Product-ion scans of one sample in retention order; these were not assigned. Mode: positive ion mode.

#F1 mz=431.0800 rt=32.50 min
208.908[2]
237.079[5]
311.221[2]
318.894[9]
320.893[18]
341.013[19]
342.102[16]
343.005[100]
361.062[2]
413.333[2]
414.945[2]

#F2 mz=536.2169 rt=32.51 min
147.065[3]
149.044[54]
167.055[13]
221.083[13]
223.062[11]
225.042[4]
239.094[6]
281.050[74]
299.060[100]
326.964[5]
341.016[9]
344.975[23]
355.068[3]
359.027[15]
415.035[43]
417.854[3]
503.106[3]

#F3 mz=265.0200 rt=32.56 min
95.097[8]
113.140[4]
123.089[15]
127.063[4]
131.094[3]
135.109[7]
137.141[4]
149.033[5]
151.173[4]
161.205[4]
165.184[4]
167.119[10]
177.190[16]
181.096[7]
189.216[6]
190.050[3]
195.173[3]
205.110[21]
207.038[9]
208.062[5]
209.203[6]
219.177[18]
220.126[3]
223.166[10]
229.215[8]
246.193[12]
247.244[100]
248.135[7]

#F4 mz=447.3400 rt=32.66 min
99.070[11]
141.029[42]
149.006[3]
195.105[2]
287.864[3]
289.067[61]
307.186[19]
341.026[3]
343.079[7]
391.141[2]
411.295[2]
429.253[11]
430.280[6]
431.061[100]

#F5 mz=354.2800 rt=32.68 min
103.021[100]
175.025[73]
266.957[27]
309.302[4]
336.276[10]
337.232[41]

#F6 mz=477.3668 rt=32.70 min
211.118[5]
247.163[5]
274.204[5]
305.287[6]
313.362[6]
341.387[12]
343.101[6]
345.174[5]
347.268[5]
369.199[7]
375.358[9]
379.278[5]
392.246[5]
396.479[5]
403.156[16]
415.441[5]
417.304[9]
419.340[10]
421.284[8]
426.891[5]
431.481[11]
432.419[55]
433.330[7]
441.508[12]
442.335[10]
459.464[100]
460.381[36]
469.389[7]

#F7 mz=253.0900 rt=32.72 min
123.079[3]
127.113[2]
133.152[3]
137.132[5]
141.181[3]
147.077[2]
151.061[3]
169.072[9]
177.106[8]
179.145[2]
189.143[3]
193.115[16]
195.024[59]
197.118[7]
207.217[13]
208.068[2]
211.010[79]
211.865[3]
217.208[14]
223.157[2]
225.131[6]
235.151[100]
236.067[8]

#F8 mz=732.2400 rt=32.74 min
184.007[100]
207.092[5]
209.046[5]
223.050[16]
225.094[5]
267.985[4]
281.070[6]
283.257[5]
297.078[9]
299.138[8]
355.169[11]
356.073[14]
357.141[24]
371.080[19]
372.162[18]
373.157[29]
390.252[4]
429.193[27]
430.130[31]
431.113[53]
445.075[27]
446.198[25]
447.165[68]
521.223[13]
653.215[6]
668.209[5]
669.217[45]
714.943[6]

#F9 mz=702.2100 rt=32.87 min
184.129[8]
207.034[9]
223.076[17]
281.093[13]
297.193[15]
315.198[7]
341.190[12]
355.161[29]
364.313[7]
371.157[54]
429.165[51]
445.118[100]
461.368[5]
463.157[7]
517.536[6]
519.270[9]
562.607[6]
617.576[8]
642.462[8]
643.475[5]
644.487[5]
658.299[10]
663.693[5]
665.980[7]
667.214[63]
683.632[7]
684.587[38]
685.626[16]

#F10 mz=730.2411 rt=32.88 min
184.088[6]
207.024[8]
223.080[16]
267.014[3]
280.983[17]
297.129[13]
315.067[2]
341.066[6]
355.045[43]
371.100[61]
429.089[99]
445.072[100]
445.997[3]
463.147[4]
503.257[2]
519.191[11]
545.535[4]
589.580[10]
632.569[2]
651.173[6]
665.752[3]
667.180[45]
668.218[2]
670.525[6]
684.930[4]
712.480[6]

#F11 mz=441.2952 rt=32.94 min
125.006[12]
129.063[21]
195.035[10]
199.120[10]
267.156[11]
269.135[86]
283.219[100]
287.245[16]
301.224[17]
310.743[17]
315.137[60]
316.227[9]
327.372[13]
329.275[21]
353.347[14]
367.240[15]
381.268[31]
382.280[9]
383.260[27]
384.332[17]
385.351[72]
395.371[18]
396.236[58]
397.291[13]
407.221[8]
408.871[10]
423.271[99]
424.358[76]

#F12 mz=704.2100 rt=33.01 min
184.019[100]
223.131[8]
298.078[8]
357.083[9]
371.150[7]
373.144[24]
416.383[6]
429.253[8]
431.076[24]
445.093[11]
447.097[26]
521.276[7]
562.539[8]
563.632[17]
574.473[9]
606.694[9]
617.446[14]
627.385[6]
641.633[9]
644.650[8]
651.513[8]
668.519[13]
669.300[26]
676.689[6]
685.645[41]
686.612[60]
687.638[17]
695.638[11]

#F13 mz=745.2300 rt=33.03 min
184.028[90]
371.041[15]
405.330[16]
406.308[12]
433.337[46]
434.289[19]
435.266[13]
461.146[15]
463.518[16]
511.412[12]
513.520[19]
573.775[23]
621.669[25]
626.298[12]
633.469[14]
646.600[36]
647.583[61]
669.211[12]
682.657[19]
684.609[21]
685.486[100]
686.543[87]
687.439[23]
699.800[14]
707.946[14]
717.957[12]
726.765[48]
727.616[86]

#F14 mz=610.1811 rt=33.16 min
149.044[18]
167.055[4]
221.083[33]
225.042[3]
239.094[14]
266.998[5]
281.050[16]
285.008[36]
299.060[22]
344.975[6]
355.068[100]
400.983[14]
415.035[11]
418.993[8]

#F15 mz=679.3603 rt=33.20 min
293.234[9]
299.188[8]
311.246[8]
377.345[9]
393.299[13]
436.395[10]
446.446[8]
463.409[8]
477.342[10]
487.446[11]
494.451[32]
510.970[11]
533.573[8]
543.410[10]
544.843[10]
549.338[13]
575.205[26]
581.595[13]
591.496[12]
605.109[12]
619.553[32]
621.507[12]
633.459[9]
634.686[10]
659.581[11]
660.730[18]
661.577[100]
662.461[34]

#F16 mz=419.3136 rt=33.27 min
113.077[8]
127.051[48]
141.068[11]
148.932[11]
261.047[24]
275.061[100]
279.088[3]
289.093[23]
293.110[20]
307.157[5]
401.353[3]

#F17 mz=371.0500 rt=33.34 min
128.997[16]
147.030[14]
195.017[27]
203.055[2]
237.121[3]
241.107[14]
259.176[48]
268.908[7]
295.052[12]
311.196[12]
314.268[3]
315.305[2]
325.306[5]
328.323[3]
329.033[100]
352.341[4]
353.150[27]
354.416[4]
355.111[35]
355.748[2]

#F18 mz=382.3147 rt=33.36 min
103.028[100]
137.141[3]
175.064[71]
213.252[2]
225.161[3]
247.091[2]
266.156[4]
278.261[3]
283.175[6]
290.302[3]
294.254[3]
305.213[4]
309.226[2]
322.287[10]
323.326[7]
325.127[3]
327.098[3]
337.301[28]
339.178[2]
340.288[3]
346.352[4]
364.280[41]
365.227[16]

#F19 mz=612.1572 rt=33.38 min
149.044[25]
151.041[5]
167.055[6]
221.083[29]
222.087[8]
223.079[13]
239.094[14]
240.096[4]
241.091[8]
266.995[6]
268.994[3]
281.050[14]
282.051[7]
283.046[11]
285.008[27]
286.009[10]
287.005[19]
299.061[20]
301.058[13]
344.978[4]
346.969[5]
355.068[62]
356.069[36]
357.066[100]
402.984[16]
416.043[3]
417.034[11]
420.990[8]

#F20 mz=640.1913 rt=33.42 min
281.029[100]
283.298[22]
297.091[85]
298.917[24]
341.316[25]
355.101[54]
371.105[47]
393.391[12]
455.392[68]
475.197[14]
503.079[16]
507.376[14]
541.615[16]
559.447[23]
563.668[13]
576.731[31]
577.587[42]
579.739[14]
581.333[25]
582.320[38]
583.259[80]
584.344[37]
594.499[69]
595.240[82]
621.551[38]
622.494[87]
623.579[25]
624.352[13]

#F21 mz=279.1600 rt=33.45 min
123.115[3]
148.996[20]
167.037[8]
177.054[2]
195.204[5]
201.125[3]
203.177[3]
205.015[100]
205.838[2]
221.158[3]
223.164[6]
233.189[3]
237.238[3]
243.247[6]
261.184[33]
262.328[2]

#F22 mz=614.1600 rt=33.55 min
281.064[20]
282.067[12]
283.029[28]
297.127[31]
298.156[11]
299.128[40]
300.117[11]
301.158[10]
355.077[18]
356.138[14]
357.137[42]
358.127[14]
359.035[21]
371.157[17]
372.160[11]
373.118[32]
374.128[7]
375.150[8]
415.318[8]
516.064[5]
551.411[12]
556.623[5]
568.565[10]
569.482[8]
595.551[21]
596.697[54]
597.358[100]
605.798[7]

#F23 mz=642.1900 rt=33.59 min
281.009[49]
283.072[43]
297.097[48]
298.059[20]
299.077[61]
300.034[22]
321.378[17]
335.182[16]
341.245[19]
355.025[18]
356.156[16]
357.063[36]
373.171[41]
467.461[18]
495.434[16]
543.581[16]
567.418[17]
578.579[29]
579.481[41]
581.503[26]
583.550[27]
584.437[19]
596.666[54]
597.297[84]
606.300[27]
623.493[80]
624.568[100]
625.531[28]

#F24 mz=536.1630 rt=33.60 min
100.112[2]
147.065[4]
149.044[56]
167.055[11]
221.083[13]
223.062[11]
225.042[5]
239.094[5]
281.050[77]
299.060[100]
326.964[6]
341.016[10]
344.975[24]
355.069[3]
359.027[16]
415.035[44]
417.855[4]
476.868[4]

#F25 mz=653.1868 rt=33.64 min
184.042[9]
295.188[9]
341.343[20]
342.376[13]
352.195[11]
353.339[9]
369.316[9]
447.232[90]
468.466[39]
519.052[9]
523.476[10]
555.383[12]
559.498[9]
565.338[10]
577.626[23]
589.460[34]
590.556[14]
592.748[13]
595.461[25]
597.159[41]
607.780[10]
608.599[12]
611.241[11]
634.607[27]
635.530[100]
636.484[35]
637.199[16]
644.376[11]

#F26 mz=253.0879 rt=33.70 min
59.090[38]
95.099[3]
111.070[7]
113.138[4]
125.146[5]
135.098[3]
141.171[5]
151.127[5]
153.106[5]
157.114[3]
158.996[2]
163.154[2]
164.973[3]
169.051[10]
175.175[3]
177.090[3]
179.168[5]
193.001[13]
194.096[4]
195.074[66]
197.133[11]
207.106[10]
210.152[3]
211.027[66]
211.860[6]
217.222[22]
225.209[5]
235.187[100]

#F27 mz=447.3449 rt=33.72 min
85.119[16]
99.062[14]
141.029[74]
149.020[7]
167.045[2]
289.036[100]
307.124[35]
343.025[3]
359.283[2]
389.242[3]
402.360[4]
429.332[15]
430.341[7]
431.092[35]

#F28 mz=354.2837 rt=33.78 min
103.050[100]
175.016[75]
266.946[5]
309.245[2]
336.361[9]
337.217[36]

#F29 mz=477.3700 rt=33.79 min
100.112[56]
109.100[74]
123.042[100]
123.079[62]
255.118[66]
257.871[48]
374.864[47]
441.163[55]
468.221[61]

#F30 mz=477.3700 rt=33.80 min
155.096[2]
193.086[2]
195.081[4]
213.152[2]
255.156[4]
307.062[4]
347.230[4]
361.233[6]
365.323[2]
377.427[7]
391.883[3]
403.269[9]
414.199[7]
417.474[7]
418.507[5]
419.369[8]
421.244[7]
431.331[15]
432.303[100]
433.311[7]
434.753[3]
441.398[11]
442.452[5]
449.444[4]
459.378[53]
460.262[16]
460.878[3]
468.709[8]

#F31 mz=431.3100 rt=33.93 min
98.984[100]
125.132[4]
149.023[12]
149.044[5]
208.952[30]
210.949[15]
311.293[3]
312.296[2]
318.918[3]
320.917[5]
341.016[2]
343.014[13]
359.026[4]
360.029[3]
361.025[16]

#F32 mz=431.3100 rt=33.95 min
99.057[16]
125.065[71]
139.129[5]
141.128[37]
149.001[9]
209.003[10]
210.967[5]
237.088[22]
273.109[39]
275.279[9]
289.154[52]
291.239[12]
293.225[8]
307.187[51]
311.288[10]
318.945[43]
320.101[8]
320.900[100]
321.823[16]
341.177[4]
342.072[7]
343.021[65]
344.054[6]
368.402[5]
375.196[7]
386.288[10]
413.357[23]
414.362[4]

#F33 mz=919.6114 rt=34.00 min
235.115[20]
427.257[21]
453.518[21]
533.477[22]
615.464[21]
626.298[17]
634.369[24]
691.465[21]
701.975[45]
730.636[30]
754.741[24]
756.595[29]
757.831[86]
770.549[26]
787.702[17]
803.762[17]
831.473[17]
832.517[58]
835.002[51]
845.557[50]
846.412[25]
856.578[29]
860.744[16]
861.732[24]
874.744[31]
877.720[21]
901.726[89]
919.604[100]

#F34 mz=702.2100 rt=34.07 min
184.022[21]
223.066[14]
267.142[11]
322.140[11]
339.371[18]
364.313[47]
429.220[22]
431.393[13]
445.121[27]
479.175[13]
513.514[11]
515.609[12]
517.439[43]
564.448[15]
579.072[14]
604.517[42]
628.264[11]
640.556[13]
641.847[17]
642.488[11]
643.572[23]
644.468[20]
666.964[22]
672.184[18]
683.655[23]
684.597[99]
685.449[100]
686.392[14]

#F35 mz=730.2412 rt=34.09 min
184.047[44]
223.041[16]
281.055[14]
297.048[9]
341.057[5]
355.125[38]
371.035[44]
392.216[7]
429.009[72]
445.131[100]
463.296[9]
519.131[27]
545.429[13]
558.499[6]
579.453[5]
589.483[91]
631.711[7]
632.620[10]
634.063[6]
654.442[8]
667.069[45]
670.703[30]
671.687[8]
672.521[7]
687.511[7]
711.593[15]
712.612[24]
713.553[9]

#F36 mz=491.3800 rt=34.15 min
123.045[5]
265.072[5]
270.185[6]
293.151[5]
329.189[8]
345.236[4]
347.128[5]
349.007[6]
363.419[6]
402.290[7]
403.039[9]
404.128[6]
407.250[6]
415.413[9]
416.340[5]
417.204[11]
428.332[18]
429.185[7]
431.306[15]
432.404[5]
433.473[18]
435.214[8]
446.233[24]
447.240[11]
455.448[8]
473.283[100]
474.209[28]
483.219[12]

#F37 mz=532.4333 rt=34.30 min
205.082[5]
280.171[5]
341.095[4]
359.197[7]
369.215[6]
371.087[4]
403.280[6]
409.314[6]
414.334[5]
415.409[8]
431.298[29]
432.383[7]
433.271[76]
440.401[5]
444.361[4]
451.311[6]
455.098[4]
458.337[6]
469.278[16]
472.430[31]
473.237[9]
487.286[100]
488.331[9]
496.433[7]
497.321[5]
514.367[35]
515.293[53]
524.074[6]

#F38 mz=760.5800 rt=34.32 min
184.006[100]
281.038[8]
282.009[4]
283.008[4]
429.028[3]
429.972[2]
431.095[4]
503.084[4]
504.227[4]
505.149[11]
575.587[20]
619.580[4]
742.492[9]
743.605[5]

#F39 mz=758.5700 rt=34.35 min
184.004[100]
280.985[29]
341.057[7]
355.139[3]
392.342[2]
415.100[4]
429.076[17]
430.167[3]
496.381[3]
503.086[28]
504.214[6]
573.497[4]
575.798[3]
586.565[3]
617.656[4]
671.568[3]
698.642[4]
699.571[12]
740.551[13]
741.556[4]

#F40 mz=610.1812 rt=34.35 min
147.065[3]
149.044[42]
167.054[9]
184.072[2]
221.083[48]
225.041[6]
239.094[23]
266.997[13]
268.976[4]
281.050[32]
283.263[3]
285.008[100]
299.060[37]
326.962[4]
339.037[2]
344.975[13]
355.068[70]
400.983[24]
415.034[5]
418.994[15]

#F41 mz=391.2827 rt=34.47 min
113.077[32]
148.912[92]
166.969[21]
233.176[3]
260.908[21]
279.100[100]
279.829[2]
373.247[8]

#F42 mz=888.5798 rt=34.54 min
261.828[4]
455.323[25]
456.360[14]
497.251[4]
524.194[4]
584.248[4]
590.591[7]
631.914[4]
647.546[5]
702.647[8]
703.636[100]
705.378[4]
724.616[3]
771.426[4]
787.280[7]
800.504[43]
801.708[66]
803.536[6]
825.567[7]
826.423[5]
828.829[13]
829.613[9]
830.678[19]
844.639[4]
852.580[8]
856.526[6]
857.571[17]
870.679[39]

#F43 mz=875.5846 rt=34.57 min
524.324[4]
548.987[4]
552.544[5]
567.629[4]
590.042[6]
601.557[7]
615.605[7]
689.597[6]
690.740[100]
743.566[7]
756.706[6]
770.690[20]
772.527[5]
774.590[5]
777.583[7]
787.974[16]
788.635[23]
789.550[23]
790.570[12]
793.569[4]
815.628[31]
817.802[13]
830.617[22]
832.584[4]
839.461[7]
840.532[4]
857.596[24]
858.481[9]

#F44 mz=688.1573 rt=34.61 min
371.050[7]
415.114[3]
431.113[5]
432.095[3]
433.119[3]
489.032[3]
503.457[3]
505.049[16]
579.123[4]
589.589[3]
590.529[3]
637.108[3]
653.157[100]
654.049[2]
669.587[5]
670.470[5]
671.338[11]

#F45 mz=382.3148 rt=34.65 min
100.119[3]
103.024[100]
121.158[3]
122.990[3]
152.011[3]
175.025[67]
178.127[2]
222.180[4]
269.178[3]
295.197[2]
318.355[4]
319.326[3]
322.153[3]
323.199[3]
324.265[4]
325.111[3]
327.091[2]
328.351[3]
329.178[3]
336.189[2]
337.144[29]
337.892[2]
339.034[2]
340.029[2]
346.363[11]
347.248[7]
364.266[49]
365.305[26]

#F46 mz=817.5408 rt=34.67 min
95.086[2]
120.966[3]
124.999[2]
163.111[4]
176.991[7]
184.072[100]
185.076[13]
186.077[4]
195.002[37]
219.174[6]
313.273[13]
385.271[5]
407.259[2]
415.220[9]
425.260[4]
433.230[35]
433.313[2]
437.212[2]
463.218[4]
481.224[3]
487.219[12]
505.229[36]
573.483[3]
579.275[2]
623.503[3]
632.558[6]
645.483[8]
799.490[3]

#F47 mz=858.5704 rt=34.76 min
90.938[3]
91.054[4]
95.086[5]
109.904[4]
110.021[11]
120.966[50]
123.115[3]
124.937[7]
173.809[4]
184.072[29]
207.997[100]
270.294[4]
289.347[3]
315.200[4]
343.846[4]
387.907[3]
415.316[4]
465.234[16]
486.217[4]
487.217[28]
600.796[3]
651.522[5]
673.510[11]
771.487[44]

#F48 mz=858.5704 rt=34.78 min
207.986[7]
402.228[2]
651.633[10]
655.543[4]
673.578[100]
674.534[3]
691.693[2]
760.593[7]
771.550[73]
772.540[2]
798.703[3]
799.729[3]
802.627[2]
822.579[3]
840.610[13]

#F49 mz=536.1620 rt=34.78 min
147.065[4]
149.044[62]
167.055[14]
221.083[13]
223.063[10]
225.042[6]
239.094[5]
281.050[79]
299.061[100]
326.965[7]
341.016[10]
344.975[27]
355.068[2]
359.027[15]
415.035[38]
417.855[6]
476.869[2]

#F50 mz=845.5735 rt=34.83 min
95.043[3]
120.966[9]
147.051[4]
176.991[4]
184.072[40]
185.077[5]
198.942[3]
217.157[17]
219.173[100]
222.012[11]
224.859[3]
260.163[7]
313.970[3]
346.173[8]
459.248[6]
460.252[5]
506.232[11]
507.239[9]
537.984[4]
556.101[4]
684.513[3]

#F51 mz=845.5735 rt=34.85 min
203.098[2]
217.061[11]
219.086[31]
346.123[20]
505.259[2]
506.391[6]
507.343[7]
508.304[2]
564.302[100]
576.181[6]
631.394[3]
632.312[53]
660.611[24]
661.527[2]
687.502[2]
688.428[7]
744.434[3]
786.597[3]
809.601[2]
827.621[11]

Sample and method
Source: Mus musculus
Acquired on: LTQ Orbitrap Velos
Study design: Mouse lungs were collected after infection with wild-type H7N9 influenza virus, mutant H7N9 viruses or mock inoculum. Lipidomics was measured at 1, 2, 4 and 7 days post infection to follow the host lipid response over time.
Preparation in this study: MPLEx chloroform/methanol extraction of homogenized lung; lipid (organic) phase analyzed by LC-MS/MS on LTQ Orbitrap Velos, positive mode.
Sample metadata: method: lipidomics LC-MS/MS positive mode, LTQ Orbitrap Velos; material: lung; time: 7 days
Data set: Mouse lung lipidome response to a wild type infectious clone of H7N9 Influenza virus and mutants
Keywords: omics, lipidomics, H7N9
